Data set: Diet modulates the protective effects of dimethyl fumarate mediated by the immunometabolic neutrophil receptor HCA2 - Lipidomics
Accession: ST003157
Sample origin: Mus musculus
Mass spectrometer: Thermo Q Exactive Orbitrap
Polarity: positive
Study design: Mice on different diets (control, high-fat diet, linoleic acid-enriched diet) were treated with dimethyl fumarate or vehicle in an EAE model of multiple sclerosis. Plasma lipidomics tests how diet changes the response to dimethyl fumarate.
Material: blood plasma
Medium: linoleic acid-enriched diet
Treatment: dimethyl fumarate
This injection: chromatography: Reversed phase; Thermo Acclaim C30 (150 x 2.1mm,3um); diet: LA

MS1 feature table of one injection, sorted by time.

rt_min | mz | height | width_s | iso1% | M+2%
3.71 | 684.159 | 1.3e6 | 14 | 51 | -
3.71 | 1231.338 | 1.3e6 | 14 | 109 | -
3.71 | 1247.333 | 7.9e5 | 16 | 74 | -
3.71 | 729.974 | 5.7e5 | 14 | - | -
3.71 | 706.141 | 5.1e5 | 14 | - | -
3.71 | 900.236 | 4.9e5 | 11 | - | -
3.71 | 468.305 | 4.2e5 | 19 | - | -
3.75 | 558.349 | 2.8e6 | 11 | 29 | -
3.75 | 583.320 | 2.7e6 | 8 | - | -
3.75 | 601.331 | 2.1e6 | 16 | - | -
3.75 | 623.313 | 1.7e6 | 10 | - | -
3.75 | 471.282 | 8.6e5 | 14 | - | -
3.75 | 672.448 | 7.3e5 | 21 | - | -
3.75 | 656.165 | 7.0e5 | 11 | - | -
3.75 | 856.545 | 6.9e5 | 16 | - | -
3.75 | 841.539 | 6.4e5 | 21 | - | -
3.75 | 631.159 | 5.0e5 | 11 | - | -
3.80 | 554.172 | 5.9e6 | 10 | - | -
3.80 | 371.099 | 5.2e6 | 10 | - | -
3.80 | 355.067 | 2.1e6 | 10 | - | -
3.84 | 1161.516 | 5.0e6 | 11 | 72 | -
3.84 | 428.371 | 3.4e6 | 11 | - | -
3.84 | 596.365 | 1.9e6 | 10 | - | -
3.84 | 1041.680 | 1.7e6 | 14 | - | -
3.88 | 562.323 | 1.1e7 | 13 | 22 | -
3.88 | 574.383 | 1.1e7 | 11 | 34 | 7
3.88 | 1139.534 | 1.0e7 | 13 | 82 | 33
3.88 | 650.435 | 7.6e6 | 11 | 30 | -
3.91 | 614.337 | 4.6e6 | 9 | - | -
3.91 | 341.302 | 2.2e6 | 22 | - | -
3.91 | 672.417 | 1.8e6 | 9 | - | -
3.91 | 913.332 | 1.7e6 | 9 | - | -
3.91 | 676.451 | 1.5e6 | 9 | - | -
3.94 | 1138.700 | 3.3e6 | 20 | - | -
3.97 | 1085.684 | 6.6e6 | 13 | - | -
3.97 | 1045.713 | 3.3e6 | 13 | - | -
4.01 | 1070.213 | 1.3e7 | 13 | 22 | -
4.01 | 1019.698 | 1.6e6 | 15 | - | -
4.05 | 524.410 | 1.3e7 | 13 | - | -
4.05 | 524.401 | 9.2e6 | 13 | - | -
4.05 | 524.335 | 7.6e6 | 17 | - | -
4.05 | 1365.885 | 5.3e6 | 10 | - | -
4.05 | 1366.388 | 3.0e6 | 10 | - | -
4.05 | 808.029 | 2.7e6 | 20 | 112 | -
4.05 | 1103.704 | 1.6e6 | 18 | 182 | -
4.07 | 1086.687 | 2.2e6 | 15 | - | -
4.11 | 482.321 | 1.2e7 | 15 | 37 | -
4.11 | 1095.727 | 1.1e7 | 10 | 51 | -
4.11 | 1137.697 | 4.7e6 | 20 | - | -
4.11 | 1005.681 | 3.4e6 | 6 | - | -
4.11 | 1049.647 | 2.2e6 | 15 | - | -
4.11 | 513.292 | 1.5e6 | 9 | - | -
4.14 | 523.356 | 1.5e6 | 9 | - | -
4.14 | 497.340 | 1.2e6 | 11 | - | -
4.14 | 549.359 | 9.7e5 | 6 | - | -
4.16 | 572.365 | 1.0e7 | 9 | 27 | -
4.16 | 594.409 | 8.4e6 | 9 | 32 | -
4.16 | 614.337 | 3.2e6 | 8 | - | -
4.16 | 544.335 | 1.4e6 | 11 | 32 | -
4.16 | 891.351 | 1.0e6 | 6 | - | -
4.19 | 616.391 | 2.8e6 | 8 | 29 | -
4.19 | 526.285 | 1.4e6 | 6 | - | -
4.19 | 617.176 | 1.0e6 | 12 | - | -
4.19 | 518.319 | 1.0e6 | 7 | - | -
4.22 | 598.381 | 8.2e5 | 7 | - | -
4.22 | 386.323 | 5.0e5 | 4 | - | -
4.22 | 639.443 | 3.9e5 | 4 | - | -
4.24 | 576.399 | 2.9e6 | 11 | 32 | -
4.24 | 408.306 | 9.2e5 | 6 | - | -
4.24 | 431.382 | 5.2e5 | 4 | - | -
4.24 | 371.099 | 4.8e5 | 7 | - | -
4.24 | 338.340 | 4.3e5 | 43 | - | -
4.24 | 652.495 | 3.6e5 | 6 | - | -
4.24 | 406.327 | 3.1e5 | 31 | - | -
4.24 | 485.261 | 2.6e5 | 6 | - | -
4.24 | 690.466 | 2.4e5 | 6 | - | -
4.27 | 628.191 | 4.4e6 | 7 | 50 | 46
4.27 | 366.217 | 4.3e5 | 7 | - | -
4.27 | 424.280 | 3.8e5 | 7 | - | -
4.27 | 953.145 | 3.3e5 | 12 | 74 | -
4.27 | 355.067 | 2.5e5 | 9 | - | -
4.29 | 585.268 | 1.4e6 | 9 | 37 | 10
4.29 | 508.374 | 1.0e6 | 12 | 29 | -
4.29 | 997.171 | 4.3e5 | 14 | - | -
4.29 | 299.137 | 3.5e5 | 9 | - | -
4.29 | 629.230 | 2.6e5 | 7 | - | -
4.31 | 653.482 | 4.2e5 | 9 | 34 | -
4.31 | 480.379 | 2.2e5 | 13 | - | -
4.34 | 440.290 | 3.5e5 | 9 | - | -
4.34 | 974.151 | 2.5e5 | 13 | 183 | -
4.36 | 664.451 | 5.4e5 | 11 | 37 | -
4.36 | 732.477 | 2.3e5 | 15 | - | -
4.38 | 510.390 | 1.1e7 | 9 | 28 | 5
4.38 | 560.366 | 5.4e6 | 11 | 32 | 5
4.38 | 532.371 | 1.6e6 | 11 | 29 | -
4.38 | 501.293 | 1.1e6 | 11 | 27 | -
4.38 | 520.374 | 6.2e5 | 11 | 33 | -
4.38 | 473.298 | 5.6e5 | 9 | 22 | -
4.38 | 628.353 | 3.3e5 | 11 | 25 | -
4.38 | 576.340 | 2.9e5 | 12 | - | -
